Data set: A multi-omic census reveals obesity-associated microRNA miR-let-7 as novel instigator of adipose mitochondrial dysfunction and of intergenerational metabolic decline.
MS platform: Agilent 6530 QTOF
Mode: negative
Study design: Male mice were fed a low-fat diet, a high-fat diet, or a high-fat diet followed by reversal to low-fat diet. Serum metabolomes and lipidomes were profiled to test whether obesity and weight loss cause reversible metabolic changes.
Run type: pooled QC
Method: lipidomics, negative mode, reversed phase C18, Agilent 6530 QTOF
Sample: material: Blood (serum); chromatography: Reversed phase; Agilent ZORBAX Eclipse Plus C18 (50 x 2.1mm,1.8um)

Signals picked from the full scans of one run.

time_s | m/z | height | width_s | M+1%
283 | 113.104 | 1.1e3 | 6 | -
283 | 874.550 | 1.4e3 | 13 | -
283 | 740.528 | 1.1e3 | 4 | -
283 | 858.582 | 1.1e3 | 6 | -
284 | 711.517 | 3.2e3 | 8 | 56
284 | 325.313 | 2.2e3 | 16 | -
284 | 227.204 | 2.2e3 | 35 | -
284 | 978.569 | 2.0e3 | 15 | 76
284 | 352.217 | 1.9e3 | 5 | -
284 | 367.360 | 1.4e3 | 13 | -
284 | 709.514 | 1.4e3 | 12 | -
284 | 225.006 | 2.6e3 | 5 | -
284 | 269.249 | 1.9e3 | 31 | -
285 | 254.223 | 1.1e3 | 20 | -
285 | 856.572 | 2.3e3 | 7 | -
285 | 1060.565 | 1.2e3 | 6 | -
286 | 659.515 | 3.0e3 | 7 | 58
286 | 718.553 | 1.7e3 | 4 | -
286 | 267.231 | 1.2e3 | 4 | -
286 | 569.448 | 1.1e3 | 5 | -
286 | 921.568 | 2.1e3 | 14 | -
286 | 560.474 | 1.6e3 | 11 | -
286 | 769.549 | 1.3e3 | 10 | -
286 | 157.086 | 1.1e3 | 8 | -
287 | 203.032 | 1.8e3 | 17 | -
287 | 130.947 | 1.5e3 | 11 | -
287 | 280.107 | 1.5e3 | 4 | -
287 | 579.401 | 1.2e3 | 6 | -
287 | 425.264 | 1.2e3 | 7 | -
287 | 303.004 | 1.1e3 | 3 | -
287 | 186.115 | 1.1e3 | 14 | -
287 | 643.378 | 1.1e3 | 4 | -
287 | 363.253 | 2.2e3 | 60 | -
287 | 128.037 | 2.0e3 | 7 | -
287 | 401.239 | 1.9e3 | 5 | -
287 | 655.525 | 1.9e3 | 7 | 52
287 | 431.170 | 1.8e3 | 6 | -
287 | 746.575 | 1.8e3 | 6 | 56
287 | 382.137 | 1.8e3 | 8 | -
287 | 884.561 | 1.6e3 | 8 | -
